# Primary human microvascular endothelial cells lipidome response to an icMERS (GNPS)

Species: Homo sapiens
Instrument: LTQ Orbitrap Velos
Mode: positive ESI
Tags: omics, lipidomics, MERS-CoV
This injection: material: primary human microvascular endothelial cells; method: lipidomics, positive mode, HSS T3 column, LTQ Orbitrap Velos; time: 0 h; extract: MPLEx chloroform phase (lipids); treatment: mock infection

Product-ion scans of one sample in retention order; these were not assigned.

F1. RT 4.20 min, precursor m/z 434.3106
m/z;intensidad
123.062;0.05
210.996;0.05
289.297;0.08
290.332;0.07
321.094;0.11
322.989;0.31
324.742;0.08
339.304;0.05
349.252;0.05
353.275;0.08
358.442;0.05
362.110;0.04
371.251;0.05
376.310;1.00
377.438;0.06
389.333;0.17
391.039;0.06
399.117;0.20
402.225;0.05
416.332;0.20
417.290;0.36
426.216;0.07

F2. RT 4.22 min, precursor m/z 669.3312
m/z;intensidad
295.277;0.82
340.047;0.22
520.784;0.01
649.768;0.02
651.026;0.13
652.345;1.00

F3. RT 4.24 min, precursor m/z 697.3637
m/z;intensidad
209.126;0.02
221.262;0.01
223.162;0.01
305.314;0.15
323.291;1.00
340.028;0.32
514.675;0.01
551.401;0.02
599.859;0.01
609.432;0.01
625.978;0.01
653.220;0.01
677.690;0.02
678.967;0.16
680.287;0.99
681.260;0.02
688.708;0.03
689.711;0.02

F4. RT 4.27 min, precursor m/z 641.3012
m/z;intensidad
153.096;0.02
179.216;0.02
249.299;0.02
267.254;0.44
320.046;0.01
340.095;0.21
503.487;0.02
505.371;0.01
522.908;0.02
524.964;0.01
536.902;0.02
565.618;0.01
606.037;0.01
609.520;0.03
612.315;0.01
620.026;0.02
621.858;0.05
622.960;0.08
623.793;0.19
624.395;1.00
632.963;0.19

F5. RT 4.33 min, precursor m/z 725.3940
m/z;intensidad
237.184;0.02
324.217;0.01
333.362;0.18
339.954;0.11
347.347;0.01
351.342;0.72
449.416;0.01
587.367;0.01
627.441;0.01
646.522;0.01
665.261;0.01
666.579;0.03
680.431;0.01
690.316;0.02
704.264;0.01
706.199;0.02
707.594;0.24
708.474;1.00
716.604;0.01
718.018;0.01

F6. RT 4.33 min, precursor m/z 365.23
m/z;intensidad
100.111;1.00
185.041;0.45
198.150;0.22
203.051;0.47
328.132;0.22
348.128;0.26

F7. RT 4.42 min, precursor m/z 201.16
m/z;intensidad
58.017;0.11
74.074;1.00
82.051;0.11
100.077;0.04
101.105;0.05
102.052;0.16
111.052;0.11
112.115;0.06
128.118;0.05
138.100;0.60
141.113;0.04
143.076;0.04
145.118;0.12
153.130;0.11
154.126;0.04
155.154;0.18
156.204;0.41
165.115;0.06
168.104;0.30
171.133;0.87
183.101;0.82
184.115;0.27

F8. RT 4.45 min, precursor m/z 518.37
m/z;intensidad
133.085;0.01
142.158;0.28
143.117;1.00
143.162;0.11

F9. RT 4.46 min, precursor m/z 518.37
m/z;intensidad
142.158;0.16
143.111;1.00
415.323;0.01
475.263;0.01
483.342;0.02
489.218;0.01
500.566;0.03
501.417;0.20
509.831;0.12

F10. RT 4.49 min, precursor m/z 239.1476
m/z;intensidad
123.093;0.08
125.025;0.02
133.066;1.00
137.057;0.02
139.135;0.04
140.160;0.04
151.070;0.12
163.077;0.04
165.184;0.03
166.171;0.02
169.171;0.03
177.141;0.35
179.210;0.05
181.140;0.13
193.172;0.06
195.136;0.10
197.182;0.03
203.192;0.06
209.135;0.02
211.124;0.03
221.140;0.61
222.149;0.09

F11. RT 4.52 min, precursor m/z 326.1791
m/z;intensidad
89.041;0.03
133.046;0.21
177.061;0.04
221.085;0.33
255.184;0.02
308.058;0.05
309.147;1.00

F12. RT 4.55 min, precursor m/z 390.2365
m/z;intensidad
223.119;0.04
306.221;1.00
307.158;0.17
337.752;0.01
362.242;0.05
372.292;0.03
373.231;0.01
381.787;0.03

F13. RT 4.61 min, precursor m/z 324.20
m/z;intensidad
140.176;0.13
152.109;0.15
165.079;0.12
183.099;0.07
193.128;0.12
196.149;0.04
209.163;0.14
211.125;0.24
235.149;0.04
240.046;0.12
247.171;0.06
251.215;0.12
255.179;1.00
265.294;0.06
266.278;0.05
267.185;0.10
279.252;0.15
289.217;0.19
292.173;0.06
293.182;0.05
306.194;0.48
307.131;0.28

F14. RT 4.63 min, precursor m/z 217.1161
m/z;intensidad
83.052;0.39
95.128;0.09
96.058;0.06
98.084;1.00
99.102;0.05
113.081;0.45
123.056;0.06
129.099;0.10
138.064;0.56
153.181;0.09
155.032;0.76
156.104;0.57
161.090;0.05
170.208;0.06
172.097;0.35
173.062;0.49
175.168;0.05
183.058;0.07
187.073;0.50
189.137;0.10
199.091;0.68
200.148;0.10

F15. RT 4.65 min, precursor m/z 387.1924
m/z;intensidad
103.054;0.02
105.069;1.00
119.048;0.02
123.041;0.05
137.057;0.02
138.064;0.02
139.072;0.02
171.149;0.03
175.015;0.03
181.083;0.09
183.062;0.17
195.098;0.12
197.078;0.03
197.114;0.02
255.119;0.25
255.155;0.03
275.066;0.01
313.161;0.07
313.197;0.01
327.213;0.01
331.129;0.07
387.198;0.22

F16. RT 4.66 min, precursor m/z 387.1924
m/z;intensidad
105.071;1.00
119.034;0.07
123.034;0.05
127.001;0.16
137.081;0.08
145.090;0.05
171.131;0.22
181.120;0.13
183.067;0.22
195.040;0.29
197.108;0.07
233.078;0.07
253.194;0.07
255.114;0.65
263.070;0.15
265.190;0.08
281.056;0.43
313.152;0.36
327.227;0.11
331.120;0.42
357.174;0.04
369.300;0.15

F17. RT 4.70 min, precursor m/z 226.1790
m/z;intensidad
93.069;0.02
95.085;0.05
97.064;0.02
97.101;0.04
107.085;0.05
109.101;0.02
111.080;0.03
114.091;0.03
121.101;0.06
124.112;0.03
128.106;0.02
138.127;0.03
163.147;0.28
173.132;0.07
180.174;0.47
181.158;0.15
190.158;0.03
191.142;0.02
198.184;0.22
208.169;0.58
209.153;0.08
226.179;1.00

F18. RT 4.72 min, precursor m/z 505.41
m/z;intensidad
130.147;1.00
376.290;0.53
377.035;0.01
433.193;0.06
445.261;0.02
462.230;0.03
475.239;0.18
476.239;0.10
487.778;0.03
488.399;0.06

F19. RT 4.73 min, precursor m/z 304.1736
m/z;intensidad
113.059;1.00
132.101;0.04
149.059;0.03
220.106;0.05
220.144;0.03
230.858;0.03
270.194;0.02
276.178;0.08
277.180;0.67

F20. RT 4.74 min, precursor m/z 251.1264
m/z;intensidad
111.044;0.01
121.027;0.01
123.080;0.03
125.059;0.02
129.054;0.02
149.059;0.42
151.072;0.04
167.106;0.01
178.086;0.01
191.142;0.01
193.083;0.02
205.122;0.66
209.117;0.01
221.151;0.01
233.116;1.00
233.151;0.02
251.125;0.12

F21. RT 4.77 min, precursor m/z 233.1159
m/z;intensidad
121.028;0.03
149.059;0.78
177.090;0.02
187.111;0.02
205.121;1.00
215.106;0.02
233.116;0.45

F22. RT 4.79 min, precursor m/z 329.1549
m/z;intensidad
95.130;0.03
123.033;0.13
125.104;0.03
137.115;0.26
138.077;0.04
139.125;0.03
165.081;0.04
181.080;0.15
183.099;0.28
195.121;0.18
197.085;0.35
211.063;0.04
237.128;0.03
239.116;0.08
251.094;0.12
252.978;0.20
255.128;1.00
269.182;0.09
271.114;0.03
297.152;0.03
311.206;0.16
312.166;0.04

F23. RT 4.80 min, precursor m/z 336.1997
m/z;intensidad
101.082;0.06
115.077;0.16
123.061;0.27
156.968;0.08
169.173;0.06
181.146;0.04
200.983;0.11
243.109;0.09
245.187;0.04
251.209;0.06
252.253;0.18
254.115;0.04
261.198;0.13
276.185;0.04
278.130;0.04
291.271;0.07
292.307;0.04
301.231;0.22
308.308;0.07
318.277;1.00
319.255;0.57
336.196;0.18

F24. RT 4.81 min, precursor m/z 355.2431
m/z;intensidad
165.079;0.06
195.079;0.56
209.054;0.03
223.161;0.01
241.157;1.00
247.153;0.03
267.241;0.01
277.185;0.14
279.276;0.01
285.109;0.78
297.241;0.01
309.204;0.05
323.306;0.03
337.198;0.04
355.242;0.10

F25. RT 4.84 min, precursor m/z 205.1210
m/z;intensidad
84.083;0.02
135.127;0.14
145.160;0.09
147.146;0.18
149.165;0.41
149.942;0.02
159.086;0.08
161.169;0.12
161.976;0.01
163.147;0.38
164.007;0.02
170.189;0.01
173.123;0.01
175.175;0.02
177.137;0.27
187.159;1.00
188.175;0.10

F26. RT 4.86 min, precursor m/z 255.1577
m/z;intensidad
109.100;0.04
123.116;0.01
125.095;0.01
135.080;0.01
137.095;0.03
139.075;0.04
149.132;0.03
151.111;0.02
151.147;0.06
153.090;0.01
167.142;0.03
175.148;0.02
181.083;0.02
191.142;0.04
193.158;0.05
195.137;1.00
199.095;0.02
219.137;0.01
237.147;0.03
237.183;0.01
255.156;0.13

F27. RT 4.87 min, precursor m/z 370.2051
m/z;intensidad
105.069;0.02
117.090;0.02
131.070;0.04
133.049;0.19
133.085;1.00
165.089;0.02
175.096;0.03
177.075;0.08
177.111;0.35
195.098;0.01
221.101;0.14
221.137;0.03
265.127;0.06
265.163;0.04
309.150;0.01
323.182;0.01
353.179;0.17
370.204;0.26

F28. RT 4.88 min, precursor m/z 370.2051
m/z;intensidad
89.051;0.07
133.080;0.09
177.066;0.19
221.107;0.06
265.128;0.21
309.173;0.02
352.382;0.09
353.193;1.00

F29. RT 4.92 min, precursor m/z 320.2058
m/z;intensidad
97.048;0.07
99.090;0.06
113.056;0.18
123.072;0.08
125.087;0.05
126.993;0.08
139.110;0.10
167.081;0.04
169.081;0.05
185.140;0.22
195.225;0.03
211.087;0.03
227.117;0.10
235.161;0.09
245.028;0.10
249.220;0.04
267.106;0.06
274.148;0.04
275.177;0.04
285.169;0.35
302.240;0.32
303.177;1.00

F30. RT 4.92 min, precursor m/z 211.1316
m/z;intensidad
95.085;0.04
107.085;0.08
109.064;0.06
109.100;0.09
113.059;0.04
115.075;0.05
119.085;0.06
121.100;0.04
123.080;0.14
123.116;0.09
127.075;0.06
133.100;0.04
137.095;0.08
147.116;0.30
151.111;1.00
153.090;0.07
165.127;0.16
165.163;0.07
169.123;0.03
175.111;0.15
193.121;0.46
211.132;0.53
